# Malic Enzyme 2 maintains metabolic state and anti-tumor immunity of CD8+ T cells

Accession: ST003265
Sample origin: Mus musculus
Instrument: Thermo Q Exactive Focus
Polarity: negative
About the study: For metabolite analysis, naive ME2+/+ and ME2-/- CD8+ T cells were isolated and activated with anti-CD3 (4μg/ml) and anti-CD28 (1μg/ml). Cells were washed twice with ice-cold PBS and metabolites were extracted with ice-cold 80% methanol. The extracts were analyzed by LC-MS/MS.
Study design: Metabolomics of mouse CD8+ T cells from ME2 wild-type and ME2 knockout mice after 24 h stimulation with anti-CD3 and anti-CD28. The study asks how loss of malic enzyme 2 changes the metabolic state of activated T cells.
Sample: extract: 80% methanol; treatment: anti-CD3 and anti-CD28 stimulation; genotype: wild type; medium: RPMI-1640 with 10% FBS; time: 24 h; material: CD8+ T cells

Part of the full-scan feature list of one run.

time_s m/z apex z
383 514.662 2.4e5 -
383 772.253 1.4e5 -
385 763.343 2.0e5 -
385 862.512 1.4e5 -
386 782.010 1.8e5 -
387 695.669 1.9e5 -
387 590.659 1.5e5 -
387 866.507 1.5e5 -
387 639.002 1.5e5 -
388 839.659 1.7e5 -
388 879.502 1.5e5 -
388 657.336 1.4e5 -
389 836.676 8.3e5 -
389 892.509 4.2e5 -
389 677.666 3.4e5 -
389 446.654 3.3e5 -
389 852.756 1.7e5 -
389 757.505 1.6e5 -
390 516.992 3.9e5 -
390 679.664 1.4e5 -
391 839.008 8.2e5 3
391 834.513 2.2e5 -
391 696.985 1.6e5 -
391 486.497 1.5e5 -
392 83.025 7.8e5 -
392 659.999 2.9e5 -
392 748.337 2.8e5 -
392 982.012 1.5e5 -
392 625.329 1.4e5 -
393 106.041 5.3e5 -
393 678.998 2.6e5 -
393 783.506 2.3e5 -
393 841.337 1.9e5 -
393 818.343 1.6e5 -
393 870.015 1.6e5 -
393 518.312 1.4e5 -
393 429.652 2.4e5 -
393 603.667 2.0e5 -
394 87.009 2.0e6 -
394 623.997 3.6e5 -
394 408.656 3.1e5 -
394 850.760 2.4e5 -
394 838.341 2.0e5 -
394 392.319 1.5e5 -
394 853.256 1.4e5 -
395 876.263 2.6e5 -
395 498.659 1.7e5 -
395 944.015 1.4e5 -
396 880.257 1.9e5 -
397 889.514 3.9e5 -
397 875.341 3.1e5 -
397 978.019 1.5e5 -
397 878.506 1.5e5 -
397 835.761 1.5e5 -
397 599.974 1.5e5 -
398 356.984 1.3e6 -
398 463.989 7.2e5 -
398 500.989 5.1e5 -
398 835.345 4.7e5 -
398 891.756 2.1e5 -
398 849.263 1.8e5 -
398 545.491 1.7e5 -
398 928.344 1.7e5 -
398 917.513 1.7e5 -
399 837.509 8.0e5 -
399 767.337 5.7e5 -
399 568.997 2.4e5 -
399 804.670 1.8e5 -
399 657.336 1.8e5 -
399 746.341 1.6e5 -
399 875.264 1.6e5 -
399 598.975 1.3e5 -
400 694.003 9.6e5 -
400 696.000 9.4e5 -
400 437.487 4.7e5 -
400 906.259 1.5e5 -
401 837.755 2.6e5 -
401 800.009 2.3e5 -
401 891.258 2.2e5 -
401 852.257 2.2e5 2
401 821.671 1.7e5 -
402 330.482 1.2e6 -
402 696.666 7.3e5 -
402 729.338 3.3e5 -
402 863.012 2.0e5 -
402 691.340 1.5e5 -
403 836.510 6.4e5 -
403 353.988 6.2e5 -
403 106.923 5.9e5 -
403 892.010 4.8e5 -
403 784.008 3.6e5 -
403 302.982 3.3e5 -
403 875.763 2.6e5 -
403 879.758 2.5e5 -
403 411.318 2.4e5 -
403 770.256 1.9e5 -
403 499.324 1.9e5 -
403 519.322 1.8e5 -
403 599.493 1.7e5 -
403 499.990 1.4e5 -
403 639.668 1.7e5 -
403 982.679 1.3e5 -
404 893.752 1.4e5 2
405 836.345 1.5e5 -
405 467.465 1.5e5 -
406 784.339 7.7e5 -
407 354.987 1.1e6 -
407 606.995 3.0e5 -
407 459.995 1.7e5 -
408 436.489 5.3e5 -
408 411.984 5.3e5 -
408 91.967 4.0e5 -
408 878.260 3.7e5 -
408 443.991 2.7e5 -
408 982.013 1.7e5 -
408 874.765 1.5e5 -
409 641.666 3.7e5 -
409 820.340 1.9e5 -
409 733.999 1.9e5 -
409 783.507 1.7e5 -
409 894.506 1.6e5 -
409 879.004 1.3e5 -
410 695.334 1.2e6 -
410 872.012 3.8e5 -
410 642.996 2.2e5 -
410 799.344 2.1e5 -
410 406.991 1.8e5 -
410 880.002 1.6e5 -
410 300.984 1.6e5 -
410 876.673 1.4e5 -
410 166.018 1.3e5 -
411 301.983 1.2e6 -
411 840.005 8.9e5 -
411 383.485 6.6e5 -
411 766.005 6.5e5 -
411 552.661 6.0e5 -
411 435.490 4.6e5 -
411 515.328 3.8e5 -
411 840.505 3.6e5 -
411 604.998 3.3e5 -
411 819.009 1.8e5 -
411 608.327 1.7e5 -
411 594.500 1.6e5 -
411 925.016 1.5e5 -
412 766.671 6.1e5 -
412 732.001 4.2e5 -
412 168.067 3.6e5 -
412 589.328 3.1e5 -
412 819.675 2.2e5 -
412 462.325 2.1e5 -
412 836.259 2.1e5 -
412 332.960 1.7e5 -
412 483.321 1.5e5 -
412 405.993 1.4e5 -
412 590.659 1.3e5 -
413 802.673 3.7e5 -
413 461.659 2.0e5 -
414 783.673 7.2e5 -
414 877.261 3.9e5 -
414 851.758 2.1e5 -
414 894.008 2.0e5 -
414 751.000 1.4e5 -
414 623.332 2.2e5 -
415 444.657 3.6e5 -
415 870.681 2.5e5 -
416 480.658 4.3e5 -
416 428.986 3.7e5 -
416 304.978 1.5e5 -
416 572.991 1.4e5 -
416 534.327 1.4e5 -
416 838.342 1.3e5 -
417 871.346 3.6e5 -
417 692.006 3.2e5 -
417 518.656 2.8e5 -
417 598.494 2.1e5 -
417 275.481 1.8e5 -
417 893.251 1.7e5 -
418 123.949 7.4e5 -
418 544.493 2.6e5 -
418 569.996 2.2e5 -
418 771.254 1.8e5 -
418 878.506 1.5e5 1
418 661.996 1.4e5 -
419 327.486 6.4e5 -
419 427.655 6.2e5 -
419 765.340 5.9e5 -
419 426.989 5.3e5 -
419 764.674 4.9e5 1
419 842.002 2.4e5 -
419 849.761 2.1e5 -
419 888.515 2.0e5 -
419 391.653 1.9e5 -
419 491.970 1.8e5 -
419 392.319 1.5e5 -
420 838.008 1.6e6 -
420 303.980 1.0e6 -
420 517.991 7.2e5 -
420 108.920 5.8e5 -
420 410.986 5.2e5 -
420 877.761 4.6e5 -
420 891.011 4.5e5 -
420 786.336 4.4e5 -
420 890.013 4.3e5 -
420 677.001 4.0e5 -
420 800.675 3.5e5 -
420 514.995 3.3e5 -
420 893.009 3.2e5 -
420 542.495 2.7e5 -
420 787.668 1.7e5 -
420 877.509 1.6e5 -
420 917.513 1.4e5 -
420 762.677 1.4e5 -
420 909.345 1.3e5 -
421 355.985 1.3e6 -
421 106.041 9.8e5 -
421 838.674 8.2e5 -
421 497.660 7.4e5 -
421 730.670 4.1e5 -
421 839.749 2.8e5 -
421 728.673 2.5e5 -
421 622.666 2.1e5 -
421 821.006 1.8e5 -
421 848.762 1.6e5 -
421 908.014 1.4e5 -
421 215.015 1.4e5 -
422 694.669 1.1e6 -
422 83.025 9.1e5 -
422 588.662 3.9e5 -
422 410.653 3.1e5 -
422 543.494 2.9e5 -
422 604.333 2.6e5 -
422 500.644 2.3e5 -
422 607.661 2.3e5 -
422 839.660 1.6e5 -
422 729.006 1.6e5 -
422 598.975 1.5e5 -
422 493.967 1.3e5 -
423 550.664 4.3e5 -
423 835.512 4.0e5 -
423 876.007 2.8e5 -
423 589.993 2.3e5 -
423 903.264 2.3e5 -
423 731.003 2.3e5 3
424 693.337 7.0e5 -
424 408.988 5.6e5 -
424 692.671 5.4e5 -
424 782.342 4.8e5 -
424 384.484 4.6e5 -
424 802.007 3.9e5 -
424 481.324 3.8e5 -
424 659.333 3.3e5 -
424 834.014 3.3e5 -
424 786.004 2.9e5 -
424 447.320 2.6e5 -
424 890.761 2.3e5 -
424 146.961 1.6e5 -
424 499.990 1.3e5 -
424 381.488 5.1e5 -
424 768.668 3.0e5 -
424 642.331 2.9e5 -
424 541.497 1.9e5 -
424 392.985 1.6e5 -
425 732.667 2.5e5 -
425 464.322 2.0e5 -
425 276.480 1.7e5 -
426 730.004 5.2e5 -
426 890.512 5.1e5 -
426 878.759 4.6e5 -
426 837.257 3.1e5 -
426 904.262 2.7e5 2
426 385.482 2.7e5 -
426 675.004 2.3e5 -
426 696.335 1.7e5 -
426 840.745 1.7e5 -
426 674.338 1.6e5 -
426 836.344 1.5e5 -
426 695.653 1.4e5 -
426 841.503 1.3e5 -
427 703.502 2.2e5 -
427 679.664 1.7e5 -
427 906.758 1.5e5 -
427 783.342 1.4e5 -
427 784.673 1.4e5 -
427 946.011 1.4e5 -
428 675.669 2.4e5 -
429 678.332 2.9e5 -
429 982.678 2.0e5 -
429 390.988 1.4e5 -
430 872.678 4.7e5 -
431 382.487 6.5e5 -
431 426.324 4.1e5 -
431 445.988 3.8e5 -
431 838.750 3.1e5 -
431 852.757 2.1e5 -
431 696.319 1.9e5 -
431 279.926 1.7e5 -
431 392.319 1.4e5 -
432 837.010 9.8e5 -
432 357.982 7.5e5 -
432 840.324 2.1e5 -
432 866.007 1.8e5 -
432 639.668 1.4e5 -
433 479.992 3.2e5 -
433 590.659 1.9e5 -
434 551.995 6.3e5 -
434 785.671 5.5e5 -
434 840.671 3.3e5 -
434 880.756 2.2e5 -
434 892.255 2.2e5 -
434 766.339 2.1e5 -
435 768.003 5.2e5 -
435 358.981 5.1e5 -
435 551.329 4.9e5 -
435 781.676 3.6e5 -
435 643.662 2.1e5 -
435 787.668 1.7e5 -
435 500.323 6.6e5 -
435 764.008 3.5e5 -
435 836.758 2.3e5 -
435 784.505 1.6e5 -
435 866.507 1.4e5 -
435 839.660 1.4e5 -
436 879.259 2.7e5 -
436 980.016 2.2e5 -
437 624.663 2.2e5 -
437 501.975 1.8e5 -
438 74.940 7.6e5 -
438 246.983 6.1e5 -
438 874.009 4.9e5 -
438 587.996 3.9e5 -
438 409.321 3.3e5 -
438 466.985 3.0e5 -
438 496.329 2.8e5 -
438 554.658 2.7e5 -
438 980.681 2.4e5 -
438 865.508 2.0e5 -
438 770.256 1.9e5 -
438 656.670 1.7e5 -
438 770.000 1.7e5 -
438 703.503 1.6e5 -
439 462.990 1.3e6 -
439 328.485 1.3e6 -
439 490.491 6.7e5 -
439 873.344 4.7e5 -
439 587.331 4.7e5 -
439 434.492 3.2e5 -
439 549.998 3.0e5 -
439 501.654 2.9e5 -
439 903.763 2.7e5 -
439 359.461 2.3e5 -
439 122.976 2.3e5 -
439 693.671 1.5e5 -
439 876.671 1.4e5 -
439 572.991 1.3e5 -
440 839.506 5.1e5 -
440 838.252 2.9e5 -
440 596.497 2.5e5 -
440 749.003 2.5e5 -
440 352.990 2.3e5 -
440 979.349 2.1e5 -
440 864.011 2.0e5 -
440 698.316 1.8e5 -
440 461.659 1.6e5 -
441 893.508 2.6e5 -
441 781.010 2.5e5 -
441 978.684 2.0e5 -
441 657.336 1.9e5 -
441 439.484 1.7e5 -
442 332.479 4.2e5 -
442 213.018 3.6e5 -
442 850.260 2.6e5 -
442 479.327 2.2e5 -
442 746.341 2.0e5 -
442 925.681 1.8e5 -
442 661.330 1.7e5 -
443 428.320 4.6e5 -
443 880.257 1.5e5 -
443 877.509 1.4e5 -
443 498.659 1.4e5 -
443 890.261 1.3e5 -
444 837.342 9.1e5 -
444 106.041 6.8e5 -
444 250.055 4.4e5 -
444 676.335 3.5e5 -
444 864.509 2.7e5 -
444 696.984 2.2e5 -
444 927.013 1.9e5 -
444 892.753 1.8e5 1
444 704.501 1.4e5 -
445 515.994 8.7e5 -
445 489.492 7.5e5 -
445 465.986 3.2e5 -
445 905.261 2.5e5 -
445 110.917 2.3e5 -
445 357.464 2.2e5 -
445 443.326 2.0e5 -
445 837.676 2.0e5 -
445 925.016 1.4e5 -
445 329.483 1.5e6 -
445 516.659 5.6e5 -
